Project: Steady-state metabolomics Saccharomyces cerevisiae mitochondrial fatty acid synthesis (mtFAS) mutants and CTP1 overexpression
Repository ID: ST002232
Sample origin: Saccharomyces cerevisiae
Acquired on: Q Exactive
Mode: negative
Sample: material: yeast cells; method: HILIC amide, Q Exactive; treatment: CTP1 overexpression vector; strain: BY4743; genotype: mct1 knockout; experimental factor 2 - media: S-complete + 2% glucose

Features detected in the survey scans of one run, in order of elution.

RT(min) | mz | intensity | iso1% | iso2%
7.32 | 105.046 | 3.6e6 | - | -
7.32 | 92.026 | 3.5e6 | - | -
7.32 | 145.052 | 3.4e6 | - | -
7.34 | 113.036 | 2.2e7 | 5 | -
7.34 | 219.077 | 4.0e6 | - | -
7.34 | 134.895 | 1.9e7 | - | -
7.34 | 227.961 | 1.4e7 | - | -
7.34 | 136.892 | 5.7e6 | - | -
7.34 | 209.950 | 4.1e6 | - | -
7.34 | 256.951 | 4.1e6 | - | -
7.38 | 111.020 | 6.2e6 | 4 | 13
7.38 | 158.082 | 4.9e6 | - | -
7.38 | 219.077 | 4.4e6 | - | -
7.40 | 256.951 | 1.4e7 | - | -
7.40 | 136.892 | 1.3e7 | - | -
7.40 | 209.950 | 8.5e6 | - | -
7.40 | 116.929 | 5.4e6 | - | -
7.40 | 238.940 | 5.1e6 | - | -
7.40 | 199.038 | 4.8e6 | - | -
7.40 | 135.895 | 4.5e6 | 15 | -
7.40 | 242.003 | 3.8e6 | 8 | -
7.40 | 367.105 | 3.7e6 | 14 | -
7.41 | 111.020 | 5.9e6 | - | -
7.41 | 115.921 | 3.8e6 | - | -
7.41 | 83.025 | 7.1e6 | - | -
7.41 | 91.030 | 5.9e6 | - | -
7.41 | 98.025 | 4.0e6 | - | -
7.41 | 132.057 | 3.6e6 | - | -
7.41 | 122.036 | 3.4e6 | - | -
7.46 | 111.020 | 4.8e6 | - | -
7.48 | 113.036 | 1.4e7 | - | -
7.51 | 113.036 | 2.0e7 | 5 | 2
7.51 | 164.072 | 1.0e7 | 9 | -
7.51 | 129.039 | 9.4e6 | 10 | 7
7.51 | 111.020 | 7.3e6 | 4 | 14
7.51 | 94.981 | 4.8e6 | - | -
7.51 | 115.921 | 4.0e6 | - | -
7.51 | 199.038 | 3.8e6 | - | -
7.51 | 116.929 | 3.8e6 | - | -
7.52 | 134.895 | 1.9e7 | - | -
7.52 | 128.038 | 1.5e7 | 2 | 8
7.52 | 308.098 | 1.1e7 | 12 | -
7.52 | 136.892 | 6.1e6 | - | -
7.52 | 215.033 | 5.0e6 | - | -
7.52 | 209.950 | 5.0e6 | - | -
7.52 | 367.105 | 4.7e6 | 15 | -
7.52 | 326.124 | 4.0e6 | 18 | -
7.55 | 164.072 | 1.2e7 | 10 | -
7.55 | 113.036 | 9.7e6 | - | -
7.55 | 116.929 | 3.5e6 | - | -
7.56 | 164.072 | 7.8e6 | 10 | -
7.56 | 113.036 | 7.3e6 | 6 | -
7.56 | 94.981 | 4.1e6 | - | -
7.57 | 134.895 | 1.5e7 | - | -
7.57 | 157.026 | 8.2e6 | - | -
7.57 | 308.098 | 6.0e6 | - | -
7.57 | 111.020 | 5.4e6 | 5 | 20
7.57 | 136.892 | 4.8e6 | - | -
7.57 | 115.921 | 4.4e6 | - | -
7.59 | 308.098 | 8.3e6 | 16 | -
7.59 | 111.020 | 4.9e6 | - | -
7.63 | 164.072 | 7.8e6 | 12 | -
7.64 | 279.060 | 3.7e6 | 12 | -
7.65 | 209.950 | 1.1e7 | - | -
7.65 | 136.892 | 7.5e6 | - | -
7.65 | 367.105 | 4.4e6 | 13 | -
7.65 | 228.960 | 4.1e6 | 20 | -
7.65 | 116.929 | 3.7e6 | - | -
7.67 | 111.020 | 4.1e6 | - | -
7.67 | 128.039 | 2.0e7 | 4 | 5
7.67 | 134.895 | 1.8e7 | - | -
7.67 | 129.039 | 1.2e7 | 9 | -
7.67 | 308.098 | 5.6e6 | 12 | -
7.67 | 136.892 | 5.5e6 | - | -
7.67 | 115.921 | 3.6e6 | - | -
7.69 | 83.025 | 5.8e6 | - | -
7.69 | 98.025 | 5.1e6 | 3 | -
7.69 | 91.030 | 4.7e6 | - | -
7.72 | 227.961 | 1.6e7 | 2 | 3
7.72 | 134.895 | 1.3e7 | - | -
7.72 | 136.892 | 3.8e6 | - | -
7.73 | 367.105 | 3.4e6 | 16 | -
7.74 | 148.044 | 1.7e7 | - | -
7.75 | 111.020 | 4.1e6 | - | -
7.76 | 91.030 | 3.7e6 | 7 | -
7.76 | 83.025 | 3.5e6 | - | -
7.77 | 134.895 | 1.5e7 | - | -
7.77 | 227.961 | 1.4e7 | - | -
7.77 | 199.038 | 1.2e7 | 6 | -
7.77 | 116.929 | 5.3e6 | - | -
7.77 | 136.892 | 4.4e6 | - | -
7.79 | 148.044 | 8.0e6 | - | -
7.79 | 111.020 | 4.0e6 | - | -
7.82 | 83.025 | 4.6e6 | - | -
7.82 | 91.030 | 4.3e6 | 7 | -
7.83 | 199.038 | 1.4e7 | - | -
7.83 | 164.072 | 6.5e6 | - | -
7.83 | 116.929 | 4.1e6 | - | -
7.83 | 134.895 | 4.0e6 | - | -
7.83 | 367.105 | 3.6e6 | - | -
7.86 | 148.044 | 3.7e6 | - | -
7.89 | 199.038 | 1.6e7 | 5 | 2
7.89 | 164.072 | 1.3e7 | 11 | -
7.89 | 111.020 | 1.1e7 | - | -
7.89 | 116.929 | 6.8e6 | - | -
7.89 | 134.895 | 6.0e6 | - | -
7.89 | 265.044 | 5.0e6 | 8 | -
7.89 | 203.083 | 4.4e6 | - | -
7.89 | 287.052 | 4.1e6 | - | -
7.89 | 326.124 | 4.0e6 | 17 | -
7.89 | 367.105 | 3.7e6 | 9 | -
7.91 | 399.096 | 8.1e6 | 19 | -
7.91 | 383.122 | 5.3e6 | 20 | -
7.93 | 119.051 | 5.4e6 | 8 | 3
7.94 | 83.025 | 4.2e6 | - | -
7.94 | 111.020 | 1.1e7 | - | -
7.94 | 164.072 | 7.2e6 | - | -
7.96 | 83.025 | 4.9e6 | - | -
7.96 | 117.020 | 3.9e6 | - | -
7.96 | 91.030 | 3.8e6 | - | -
7.97 | 164.072 | 2.1e7 | 10 | -
7.97 | 111.020 | 1.8e7 | - | -
7.97 | 326.124 | 9.2e6 | 17 | -
7.97 | 279.992 | 7.7e6 | 10 | -
7.97 | 236.093 | 7.1e6 | 12 | -
7.97 | 249.981 | 6.8e6 | - | -
7.97 | 265.044 | 6.0e6 | 9 | -
7.97 | 116.929 | 5.2e6 | - | -
7.97 | 199.038 | 5.1e6 | - | -
7.97 | 217.991 | 5.1e6 | - | -
7.97 | 365.135 | 4.4e6 | 20 | -
7.97 | 119.050 | 4.4e6 | - | -
7.99 | 116.929 | 5.1e6 | - | -
8.00 | 128.036 | 7.5e6 | - | -
8.01 | 399.096 | 1.2e7 | 22 | 7
8.01 | 383.122 | 8.5e6 | 18 | -
8.01 | 196.062 | 7.7e6 | 12 | -
8.01 | 292.140 | 1.1e7 | - | -
8.01 | 203.083 | 6.1e6 | - | -
8.01 | 267.146 | 5.9e6 | 13 | -
8.01 | 119.050 | 4.2e6 | - | -
8.02 | 287.052 | 1.2e7 | - | -
8.02 | 116.929 | 8.8e6 | - | -
8.02 | 196.073 | 5.0e6 | - | -
8.03 | 134.895 | 5.4e6 | - | -
8.06 | 111.020 | 2.0e7 | - | -
8.06 | 128.036 | 6.2e6 | 5 | 24
8.06 | 144.067 | 3.6e6 | 5 | -
8.07 | 399.096 | 5.5e6 | - | -
8.07 | 196.062 | 4.8e6 | - | -
8.07 | 287.052 | 8.8e6 | 11 | -
8.07 | 267.146 | 7.5e6 | 10 | -
8.07 | 326.124 | 6.5e6 | 18 | -
8.07 | 236.093 | 4.4e6 | 14 | -
8.10 | 312.054 | 1.4e7 | 14 | -
8.10 | 164.072 | 1.2e7 | 10 | -
8.10 | 116.929 | 9.8e6 | - | -
8.10 | 134.895 | 8.7e6 | - | -
8.10 | 196.073 | 8.2e6 | - | -
8.10 | 175.061 | 7.1e6 | 7 | -
8.10 | 172.098 | 5.2e6 | - | -
8.10 | 214.108 | 5.1e6 | - | -
8.10 | 101.025 | 5.0e6 | - | -
8.10 | 203.083 | 4.0e6 | - | -
8.10 | 278.981 | 4.0e6 | 8 | -
8.10 | 187.072 | 3.5e6 | - | -
8.10 | 392.065 | 9.7e6 | 18 | -
8.10 | 585.288 | 9.1e6 | 29 | 6
8.10 | 355.136 | 4.7e6 | 17 | -
8.14 | 144.067 | 4.0e6 | - | -
8.14 | 83.025 | 3.6e6 | - | -
8.15 | 179.056 | 2.2e7 | - | -
8.15 | 101.025 | 2.0e7 | 5 | -
8.15 | 215.033 | 1.8e7 | - | -
8.15 | 392.065 | 1.8e7 | 20 | -
8.15 | 312.054 | 1.6e7 | 14 | -
8.15 | 117.075 | 1.6e7 | 9 | -
8.15 | 111.020 | 1.2e7 | - | -
8.15 | 71.014 | 1.2e7 | - | -
8.15 | 113.025 | 1.2e7 | - | -
8.15 | 305.045 | 1.1e7 | 12 | -
8.15 | 278.981 | 1.1e7 | - | -
8.15 | 135.030 | 1.0e7 | - | -
8.15 | 296.135 | 1.0e7 | 10 | -
8.15 | 355.136 | 1.0e7 | - | -
8.15 | 161.046 | 9.1e6 | - | -
8.15 | 119.035 | 8.3e6 | - | -
8.15 | 164.072 | 7.8e6 | - | -
8.15 | 134.895 | 6.9e6 | - | -
8.15 | 172.098 | 6.6e6 | - | -
8.15 | 143.035 | 5.6e6 | - | -
8.15 | 274.129 | 4.9e6 | - | -
8.15 | 121.030 | 4.7e6 | 8 | -
8.15 | 191.050 | 4.3e6 | - | -
8.15 | 87.009 | 3.8e6 | - | -
8.15 | 155.010 | 3.6e6 | - | -
8.15 | 85.030 | 3.6e6 | - | -
8.15 | 585.288 | 1.7e7 | 25 | -
8.15 | 116.929 | 1.3e7 | - | -
8.15 | 399.099 | 6.2e6 | - | -
8.15 | 408.097 | 3.5e6 | 15 | -
8.18 | 89.025 | 1.5e7 | 5 | 16
8.18 | 71.014 | 1.1e7 | 7 | -
8.19 | 179.056 | 1.3e7 | - | -
8.19 | 215.033 | 1.1e7 | - | -
8.19 | 143.035 | 9.7e6 | - | -
8.19 | 85.030 | 7.6e6 | - | -
8.19 | 161.046 | 7.4e6 | - | -
8.19 | 87.009 | 6.9e6 | - | -
8.19 | 111.020 | 5.6e6 | - | -
8.19 | 135.030 | 5.5e6 | - | -
8.19 | 119.035 | 4.7e6 | - | -
8.19 | 296.135 | 4.4e6 | - | -
8.19 | 131.035 | 3.4e6 | - | -
8.19 | 164.072 | 1.1e7 | - | -
8.19 | 172.098 | 1.1e7 | - | -
8.21 | 85.030 | 1.7e7 | - | -
8.21 | 83.025 | 5.0e6 | - | -
8.21 | 91.030 | 3.8e6 | - | -
8.21 | 115.004 | 3.8e6 | - | -
8.22 | 296.135 | 1.1e7 | 13 | -
8.22 | 217.030 | 9.3e6 | - | -
8.22 | 72.993 | 6.0e6 | - | -
8.22 | 95.014 | 6.0e6 | - | -
8.22 | 103.004 | 5.0e6 | - | -
8.23 | 164.072 | 2.1e7 | 13 | -
8.23 | 360.130 | 1.7e7 | 18 | -
8.23 | 367.105 | 1.6e7 | 14 | -
8.23 | 158.082 | 1.6e7 | 9 | 7
8.23 | 232.119 | 1.4e7 | 11 | -
8.23 | 585.287 | 1.4e7 | 30 | -
8.23 | 282.065 | 1.3e7 | 11 | -
8.23 | 226.108 | 1.2e7 | 10 | -
8.23 | 278.981 | 1.1e7 | - | -
8.23 | 274.129 | 1.1e7 | 16 | -
8.23 | 262.075 | 1.0e7 | 12 | 6
8.23 | 638.199 | 8.6e6 | 28 | -
8.23 | 190.054 | 7.1e6 | 16 | 6
8.23 | 399.099 | 7.1e6 | - | -
8.23 | 342.119 | 7.0e6 | 20 | -
8.23 | 305.044 | 6.9e6 | 11 | -
8.23 | 392.065 | 6.4e6 | - | -
8.23 | 480.189 | 6.4e6 | - | -
8.23 | 312.054 | 6.1e6 | - | -
8.23 | 326.124 | 5.6e6 | 17 | -
8.23 | 236.093 | 5.4e6 | 16 | -
8.23 | 222.077 | 5.3e6 | - | -
8.23 | 339.069 | 4.8e6 | - | -
8.23 | 253.130 | 4.5e6 | - | -
8.23 | 175.061 | 4.4e6 | - | -
8.23 | 233.078 | 4.3e6 | - | -
8.23 | 248.077 | 4.1e6 | - | -
8.23 | 232.065 | 4.1e6 | 10 | -
8.23 | 365.135 | 4.1e6 | 18 | -
8.23 | 203.083 | 4.0e6 | - | -
8.23 | 366.108 | 3.9e6 | - | -
8.23 | 642.205 | 3.7e6 | - | -
8.23 | 353.102 | 3.6e6 | - | -
8.23 | 117.929 | 3.6e6 | - | -
8.23 | 603.244 | 3.5e6 | - | -
8.24 | 278.124 | 1.4e7 | 12 | -
8.24 | 131.035 | 1.0e7 | - | -
8.24 | 129.020 | 8.5e6 | - | -
8.24 | 72.993 | 8.1e6 | - | -
8.24 | 73.029 | 8.0e6 | - | -
8.24 | 111.020 | 7.8e6 | - | -
8.24 | 135.030 | 7.7e6 | - | -
8.24 | 99.009 | 7.3e6 | - | -
8.24 | 75.009 | 6.3e6 | - | -
8.24 | 117.020 | 6.2e6 | - | -
8.24 | 115.004 | 5.9e6 | - | -
8.24 | 175.025 | 5.8e6 | - | -
8.24 | 149.045 | 5.2e6 | - | -
8.24 | 83.014 | 4.7e6 | - | -
8.24 | 147.030 | 4.6e6 | - | -
8.24 | 159.030 | 4.2e6 | - | -
8.24 | 157.026 | 4.2e6 | - | -
8.25 | 143.035 | 2.0e7 | - | -
8.25 | 87.009 | 1.8e7 | - | -
8.25 | 95.014 | 9.7e6 | - | -
8.27 | 129.020 | 1.2e7 | - | -
8.27 | 98.025 | 6.1e6 | - | -
8.27 | 83.025 | 5.0e6 | - | -
8.27 | 141.020 | 3.7e6 | - | -
8.28 | 131.035 | 1.6e7 | 5 | -
8.28 | 95.014 | 1.6e7 | 5 | -
8.28 | 164.072 | 1.4e7 | - | -
8.28 | 181.072 | 1.3e7 | 7 | -
8.28 | 129.020 | 1.2e7 | 6 | -
8.28 | 158.082 | 1.2e7 | - | -
8.28 | 72.993 | 1.2e7 | - | -
8.28 | 99.009 | 1.1e7 | 5 | -
8.28 | 135.030 | 1.0e7 | - | -
8.28 | 103.004 | 1.0e7 | - | -
8.28 | 125.025 | 7.4e6 | - | -
8.28 | 83.014 | 6.4e6 | - | -
8.28 | 111.020 | 6.1e6 | - | -
8.28 | 145.014 | 5.7e6 | - | -
8.28 | 98.025 | 5.2e6 | - | -
8.28 | 96.960 | 5.2e6 | - | -
8.28 | 144.030 | 5.0e6 | - | -
8.28 | 161.009 | 4.7e6 | - | -
8.28 | 97.030 | 4.4e6 | - | -
8.28 | 157.026 | 3.6e6 | - | -
8.29 | 360.130 | 2.1e7 | - | -
8.29 | 278.124 | 1.6e7 | - | -
8.29 | 219.098 | 1.6e7 | 11 | -
8.29 | 105.020 | 8.8e6 | - | -
8.29 | 73.029 | 8.6e6 | - | -
8.29 | 191.020 | 8.4e6 | - | -
8.29 | 75.009 | 7.9e6 | - | -
8.29 | 163.025 | 7.6e6 | - | -
8.29 | 274.129 | 7.6e6 | - | -
8.29 | 115.004 | 7.5e6 | - | -
8.29 | 342.119 | 7.4e6 | - | -
8.29 | 175.025 | 6.8e6 | - | -
8.29 | 117.020 | 6.2e6 | - | -
8.29 | 149.009 | 4.6e6 | - | -
8.29 | 133.014 | 4.5e6 | - | -
8.29 | 127.004 | 4.4e6 | - | -
8.29 | 147.030 | 4.2e6 | - | -
8.29 | 149.046 | 4.1e6 | - | -
8.30 | 159.030 | 5.9e6 | - | -
8.30 | 111.009 | 3.6e6 | - | -
8.31 | 241.012 | 2.2e7 | - | -
8.31 | 172.098 | 1.9e7 | - | -
8.31 | 214.108 | 1.9e7 | 13 | -
8.31 | 262.075 | 1.8e7 | 12 | -
8.31 | 262.039 | 1.2e7 | 13 | -
8.31 | 226.108 | 9.8e6 | 8 | -
8.31 | 190.054 | 9.5e6 | 11 | 8
8.31 | 366.108 | 8.6e6 | - | -
8.31 | 232.065 | 8.3e6 | 13 | 12
8.31 | 278.981 | 7.7e6 | - | -
8.31 | 203.083 | 5.9e6 | - | -
8.31 | 129.049 | 5.8e6 | - | -
8.31 | 244.065 | 5.7e6 | 12 | 16
8.31 | 117.929 | 5.3e6 | - | -
8.31 | 222.077 | 5.2e6 | - | -
8.31 | 393.188 | 5.1e6 | - | -
8.31 | 399.099 | 5.0e6 | - | -
8.31 | 260.077 | 4.8e6 | - | -
8.31 | 274.104 | 4.8e6 | - | -
8.31 | 362.139 | 3.6e6 | - | -
8.31 | 173.093 | 2.2e7 | 7 | -
8.31 | 195.051 | 1.9e7 | 7 | 4
8.31 | 283.104 | 5.6e6 | - | -
8.31 | 223.046 | 4.6e6 | - | -
8.31 | 381.130 | 4.2e6 | - | -
8.31 | 638.199 | 4.2e6 | - | -
8.31 | 355.088 | 3.7e6 | - | -
8.32 | 141.020 | 4.2e6 | - | -
8.32 | 173.039 | 4.1e6 | - | -
8.34 | 135.030 | 8.3e6 | - | -
8.34 | 83.014 | 8.0e6 | - | -
8.34 | 95.014 | 2.0e7 | - | -
8.34 | 129.020 | 1.7e7 | - | -
8.34 | 72.993 | 1.6e7 | - | -
8.34 | 99.009 | 1.4e7 | - | -
8.34 | 103.004 | 1.3e7 | - | -
8.34 | 181.072 | 1.2e7 | - | -
8.34 | 73.029 | 9.8e6 | - | -
8.34 | 125.025 | 9.7e6 | - | -
8.34 | 163.025 | 9.2e6 | - | -
8.34 | 105.020 | 8.9e6 | - | -
8.34 | 75.009 | 8.9e6 | - | -
8.34 | 145.014 | 8.8e6 | - | -
8.34 | 115.004 | 8.7e6 | - | -
8.34 | 117.020 | 8.3e6 | - | -
8.34 | 191.020 | 7.7e6 | - | -
8.34 | 97.030 | 5.3e6 | - | -
8.34 | 133.014 | 5.3e6 | - | -
8.34 | 111.020 | 5.2e6 | - | -
8.34 | 98.025 | 5.1e6 | - | -
8.34 | 294.119 | 5.0e6 | - | -
8.34 | 147.030 | 4.9e6 | - | -
8.34 | 127.004 | 4.9e6 | - | -
8.34 | 111.009 | 4.7e6 | - | -
8.34 | 161.009 | 4.3e6 | - | -
8.35 | 164.072 | 1.8e7 | - | -
8.35 | 335.092 | 1.6e7 | 16 | -
8.35 | 360.130 | 1.5e7 | 18 | 12
8.35 | 211.001 | 6.5e6 | - | -
8.35 | 424.031 | 6.3e6 | 21 | -
8.35 | 226.108 | 5.8e6 | - | -
8.35 | 381.130 | 5.7e6 | - | -
8.35 | 326.124 | 4.2e6 | - | -
8.36 | 366.108 | 6.4e6 | - | -
8.36 | 342.119 | 5.7e6 | - | -
8.36 | 333.130 | 5.5e6 | - | -
8.37 | 95.014 | 2.2e7 | - | -
8.37 | 72.993 | 1.7e7 | - | -
8.37 | 217.030 | 1.4e7 | - | -
8.37 | 89.027 | 1.2e7 | - | -
8.37 | 294.119 | 8.7e6 | - | -
8.37 | 163.025 | 8.0e6 | - | -
8.37 | 135.030 | 7.6e6 | - | -
8.37 | 102.028 | 5.6e6 | - | -
8.37 | 175.072 | 4.7e6 | - | -
8.37 | 111.020 | 4.4e6 | - | -
